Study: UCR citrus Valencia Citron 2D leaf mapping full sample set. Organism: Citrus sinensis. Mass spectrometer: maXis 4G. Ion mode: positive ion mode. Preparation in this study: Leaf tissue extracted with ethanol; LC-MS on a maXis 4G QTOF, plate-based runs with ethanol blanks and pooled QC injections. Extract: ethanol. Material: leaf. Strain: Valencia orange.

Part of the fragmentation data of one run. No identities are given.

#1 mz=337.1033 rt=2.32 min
337.103 100; 269.090 14; 147.026 12; 308.892 11; 328.870 10; 307.091 9; 134.037 8; 221.080 8; 214.896 8; 285.113 8; 213.020 8; 242.955 8; 233.959 7; 287.001 6; 281.901 6; 243.035 6; 308.925 6; 277.223 5; 118.985 5; 235.870 5; 253.009 5; 299.940 4

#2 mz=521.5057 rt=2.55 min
498.497 100; 507.495 57; 498.995 23; 307.940 17; 509.606 16; 431.474 16; 319.935 14; 494.136 14; 430.341 14; 499.866 14; 512.030 13; 518.515 13; 465.140 12; 519.023 12; 310.925 11; 518.979 11; 251.063 11; 442.494 10; 454.866 10; 465.887 10; 469.771 10; 344.075 9; 195.063 9; 336.022 8; 489.488 8; 508.508 8; 372.834 8; 425.354 8

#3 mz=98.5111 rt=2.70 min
87.003 100; 96.010 50; 95.012 48

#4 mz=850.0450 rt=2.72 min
808.001 100; 850.044 33; 809.019 25; 246.915 10; 675.979 10; 227.953 9; 538.898 8; 560.158 8; 607.986 7; 848.108 7; 504.016 7; 418.713 7; 583.972 7; 469.960 6; 609.676 6; 168.068 6; 207.953 6; 532.261 6; 632.016 6; 747.043 6; 212.915 6; 287.955 6; 412.206 6; 561.936 6; 714.044 5; 163.073 5; 165.941 5; 284.022 5

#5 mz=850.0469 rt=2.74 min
807.996 100; 850.040 38; 809.018 24; 212.916 13; 472.949 12; 825.863 12; 359.954 11; 271.927 10; 230.926 10; 562.604 10; 129.049 9; 263.955 9; 667.160 9; 410.958 9; 451.970 9; 563.976 9; 675.996 9; 715.510 9; 321.023 9; 328.930 8; 337.931 8; 258.112 7; 460.485 7; 620.894 7; 775.634 7; 244.926 7; 433.942 7; 743.805 7

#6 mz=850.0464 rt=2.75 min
808.002 100; 808.984 13; 778.052 11; 630.338 10; 484.990 10; 605.849 9; 538.323 8; 614.750 8; 480.043 8; 246.919 7; 247.968 7; 531.036 6; 161.029 6; 740.866 6; 814.158 6; 408.025 6; 411.934 6; 434.773 6; 292.920 5; 419.111 5; 309.972 5; 431.982 5; 808.082 5; 621.070 5; 850.040 5; 230.926 5; 319.906 4; 423.036 4

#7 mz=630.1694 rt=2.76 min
303.085 100; 153.019 48; 476.110 41; 129.054 32; 630.169 31; 177.052 24; 85.027 20; 341.033 16; 477.148 16; 304.092 16; 465.135 15; 377.050 14; 304.110 13; 147.066 13; 331.098 13; 359.040 11; 261.074 11; 178.058 10; 466.135 10; 521.085 10; 263.058 9; 179.030 8; 253.044 8; 395.064 8; 252.030 8; 479.122 8; 233.012 8; 360.018 8

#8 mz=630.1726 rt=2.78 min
303.086 100; 630.168 30; 476.113 29; 153.016 22; 395.064 21; 377.050 19; 304.094 17; 359.040 17; 177.056 16; 263.060 14; 611.210 13; 483.108 11; 503.086 10; 196.028 10; 147.068 9; 341.023 9; 85.029 9; 413.120 9; 396.075 8; 344.012 7; 256.032 7; 307.990 7; 326.075 7; 331.108 7; 261.048 6; 465.207 6; 249.044 6; 251.021 6

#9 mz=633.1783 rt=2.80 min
633.184 100; 476.117 13; 331.089 10; 631.162 8; 303.097 8; 630.173 6; 252.046 6; 301.071 5; 341.012 5; 83.974 5; 202.036 5; 282.876 4; 305.109 4; 129.054 4; 375.044 4; 483.115 4; 153.016 4; 542.857 4; 597.429 4; 631.058 4; 503.102 3; 127.038 3; 398.062 3; 326.017 3; 494.070 3; 155.066 3; 441.089 3; 464.133 3

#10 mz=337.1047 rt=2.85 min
337.104 100; 320.061 14; 143.090 14; 170.089 13; 328.232 11; 272.100 10; 284.000 10; 295.983 10; 314.915 10; 183.170 9; 253.046 9; 335.274 9; 177.060 8; 305.874 8; 269.105 7; 244.052 7; 194.940 6; 260.971 6; 311.897 6

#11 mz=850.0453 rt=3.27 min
807.998 100; 809.005 18; 850.050 13; 343.095 12; 317.938 11; 479.926 11; 746.531 10; 627.394 9; 177.050 9; 397.958 9; 243.942 8; 357.938 8; 411.940 8; 187.056 8; 249.916 8; 254.962 8; 319.939 8; 175.989 7; 247.931 7; 697.258 7; 808.117 7; 469.962 7; 812.817 7; 162.103 6; 409.951 6; 543.095 6; 543.950 6; 570.364 6

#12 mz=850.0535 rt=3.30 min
808.003 100; 850.052 25; 809.003 20; 559.923 9; 725.822 8; 245.930 8; 745.116 8; 212.931 8; 332.084 8; 740.739 7; 494.901 7; 787.172 7; 594.043 7; 634.287 7; 686.782 6; 171.997 6; 243.937 6; 296.944 6; 198.027 6; 228.913 6; 324.960 6; 330.008 6; 574.043 6; 686.465 6; 449.969 5; 748.861 5; 771.652 5; 232.929 5

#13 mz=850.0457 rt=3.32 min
808.001 100; 850.037 31; 563.969 18; 185.950 16; 227.927 16; 675.987 15; 695.993 15; 634.312 14; 431.941 13; 321.934 13; 150.093 12; 177.054 12; 433.945 12; 704.174 12; 489.203 12; 655.992 12; 809.012 12; 809.991 12; 360.931 11; 212.918 11; 292.892 11; 299.920 11; 681.638 11; 723.442 11; 504.092 10; 523.945 10; 707.052 10; 432.948 9

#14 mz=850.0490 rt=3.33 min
807.997 100; 850.052 27; 248.915 15; 809.003 14; 765.038 13; 675.984 11; 247.931 11; 317.942 10; 339.931 10; 237.949 10; 494.220 9; 167.930 8; 180.973 8; 694.571 8; 228.929 8; 721.958 7; 373.827 7; 808.069 7; 177.051 7; 234.958 7; 304.926 7; 145.925 6; 511.991 6; 599.349 6; 644.711 6; 696.014 6; 175.001 6; 388.988 6

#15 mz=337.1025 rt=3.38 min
337.105 100; 246.946 16; 298.954 15; 287.101 14; 232.057 12; 105.032 12; 249.100 12; 128.983 11; 324.063 11; 194.900 10; 297.053 10; 315.838 10; 272.054 10; 255.096 8; 333.982 8; 179.071 8; 318.019 8; 335.169 8; 238.910 7; 203.984 7; 323.139 7; 266.997 6; 295.044 6; 287.038 6; 210.960 6; 284.814 5; 293.062 4

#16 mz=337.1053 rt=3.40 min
337.103 100; 319.321 16; 189.024 15; 258.019 13; 117.084 12; 133.999 11; 245.035 11; 317.853 11; 173.023 10; 284.086 10; 230.953 10; 314.002 9; 201.050 8; 271.077 8; 233.067 8; 290.949 7; 240.049 6; 213.083 6; 163.025 5; 274.963 5

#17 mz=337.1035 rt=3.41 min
337.102 100; 331.124 12; 325.371 11; 182.994 9; 274.939 9; 190.121 8; 149.058 8; 211.206 8; 219.961 8; 291.174 8; 304.006 8; 321.953 7; 335.178 7; 267.137 7; 319.103 6; 220.013 6; 308.946 6; 331.212 6; 295.005 5; 236.831 5; 255.052 4; 237.910 4; 292.870 4

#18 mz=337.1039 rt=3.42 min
337.107 100; 251.048 13; 295.083 12; 207.109 11; 281.992 11; 192.942 10; 234.024 9; 125.030 9; 265.126 9; 194.983 8; 217.077 8; 272.056 8; 306.908 7; 313.002 7; 332.885 7; 290.955 7; 206.022 6; 297.974 6; 259.052 6; 278.022 6; 321.202 6; 269.026 5

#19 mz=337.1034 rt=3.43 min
337.106 100; 308.077 11; 262.923 8; 327.002 8; 324.910 8; 335.263 8; 145.029 7; 251.178 7; 180.992 7; 289.036 7; 269.917 7; 281.071 6; 246.952 6; 291.807 6; 324.222 6; 174.954 5; 288.936 5; 332.214 5; 215.066 5; 240.951 4

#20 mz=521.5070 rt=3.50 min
498.495 100; 507.497 61; 451.493 16; 359.914 15; 516.497 15; 453.963 15; 151.039 13; 447.073 12; 462.115 12; 334.909 12; 486.005 11; 376.036 11; 404.497 11; 480.114 11; 498.996 11; 358.934 10; 443.760 10; 513.671 10; 229.922 9; 457.007 9; 463.492 9; 518.995 9; 203.036 8; 231.082 8; 509.207 8; 305.023 8; 470.168 8; 130.087 7

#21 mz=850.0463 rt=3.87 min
807.996 100; 850.036 14; 563.967 14; 212.906 13; 245.933 12; 431.962 12; 149.962 10; 210.917 10; 244.919 9; 250.934 9; 511.915 9; 605.184 9; 537.197 9; 592.374 9; 616.008 9; 401.853 8; 453.809 8; 629.724 8; 671.794 8; 736.328 8; 263.946 7; 340.922 7; 356.944 7; 289.951 7; 299.929 7; 441.992 7; 482.809 7; 716.422 7

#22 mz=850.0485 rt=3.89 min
807.993 100; 675.977 16; 808.962 14; 391.035 13; 430.918 12; 212.905 10; 299.962 9; 319.930 9; 423.204 9; 230.918 8; 231.965 8; 246.919 8; 452.959 8; 640.675 8; 755.591 8; 572.325 8; 384.177 8; 177.047 7; 373.010 7; 684.647 7; 563.965 7; 809.936 7; 256.963 6; 266.936 6; 339.939 6; 719.838 6; 240.970 6; 364.931 6

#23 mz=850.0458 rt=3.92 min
807.997 100; 809.009 21; 232.929 15; 543.954 14; 357.976 12; 319.932 12; 479.803 11; 545.148 11; 370.978 10; 383.137 10; 241.947 10; 173.953 9; 236.963 9; 340.943 9; 807.803 9; 173.994 9; 200.902 8; 339.202 8; 472.948 8; 557.501 8; 243.947 8; 482.852 8; 694.995 8; 185.946 7; 244.067 7; 387.977 7; 471.966 7; 245.935 7

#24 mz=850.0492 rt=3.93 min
807.994 100; 850.055 28; 808.993 22; 357.925 21; 319.943 18; 377.684 16; 248.921 14; 238.956 13; 247.922 13; 126.015 13; 304.934 13; 587.398 13; 337.090 12; 807.727 12; 189.005 11; 215.967 11; 810.975 10; 245.935 9; 652.166 9; 258.904 9; 807.860 9; 258.962 9; 443.134 9; 579.072 9; 611.207 9; 675.973 9; 724.706 9; 670.870 8

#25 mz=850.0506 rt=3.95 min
808.000 100; 198.968 11; 563.960 11; 290.356 11; 638.003 11; 133.999 10; 312.904 10; 346.993 10; 411.985 10; 543.951 10; 639.264 10; 248.921 9; 337.960 9; 443.080 9; 616.035 9; 676.976 8; 340.937 8; 593.578 8; 595.513 8; 764.851 8; 807.933 8; 243.948 7; 675.001 7; 809.003 7; 318.943 7; 431.935 7; 675.958 7; 688.755 7

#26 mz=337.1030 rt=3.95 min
337.106 100; 289.876 15; 158.083 14; 278.955 14; 329.214 13; 225.042 12; 301.931 12; 243.105 10; 332.858 9; 304.824 8; 235.941 6

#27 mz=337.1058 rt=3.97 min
337.102 100; 306.955 16; 334.011 15; 252.088 12; 274.036 12; 255.768 10; 260.982 10; 270.089 10; 289.044 10; 241.098 10; 273.079 10; 170.993 9; 285.049 9; 234.817 9; 273.027 9; 297.076 9; 325.963 9; 308.902 8; 208.085 7; 256.000 7; 155.107 7; 277.053 7; 288.948 7; 305.127 7; 299.158 7; 178.984 6; 274.946 6; 290.048 6

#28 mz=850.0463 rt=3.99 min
808.002 100; 675.968 29; 245.941 28; 809.019 26; 212.912 16; 808.100 14; 573.915 12; 451.945 12; 175.990 11; 214.845 11; 267.979 11; 358.125 10; 110.976 10; 503.972 10; 608.133 10; 319.918 9; 563.957 9; 248.915 9; 154.996 8; 155.083 8; 729.398 8; 750.984 8; 247.933 8; 384.915 8; 431.949 8; 236.978 7; 691.994 7; 822.190 7

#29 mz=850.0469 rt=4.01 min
808.002 100; 675.979 21; 245.941 10; 254.982 10; 235.958 8; 795.521 8; 164.959 8; 808.266 8; 247.932 7; 469.214 7; 809.069 7; 194.979 7; 317.974 7; 696.028 7; 319.919 7; 319.954 7; 185.096 7; 233.892 7; 294.037 7; 695.988 7; 165.090 6; 370.982 6; 374.954 6; 625.890 6; 662.714 6; 705.814 6; 294.959 6; 687.387 6

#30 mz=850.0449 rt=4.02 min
807.998 100; 809.010 20; 722.047 11; 655.966 10; 251.959 10; 367.987 10; 328.976 9; 596.943 9; 672.465 8; 226.929 8; 358.131 8; 832.101 8; 712.080 7; 236.964 7; 669.360 7; 675.966 7; 826.646 7; 404.467 7; 635.174 7; 187.949 6; 745.423 6; 147.058 6; 239.085 6; 359.947 6; 552.995 6; 755.410 6; 641.535 6; 211.923 5
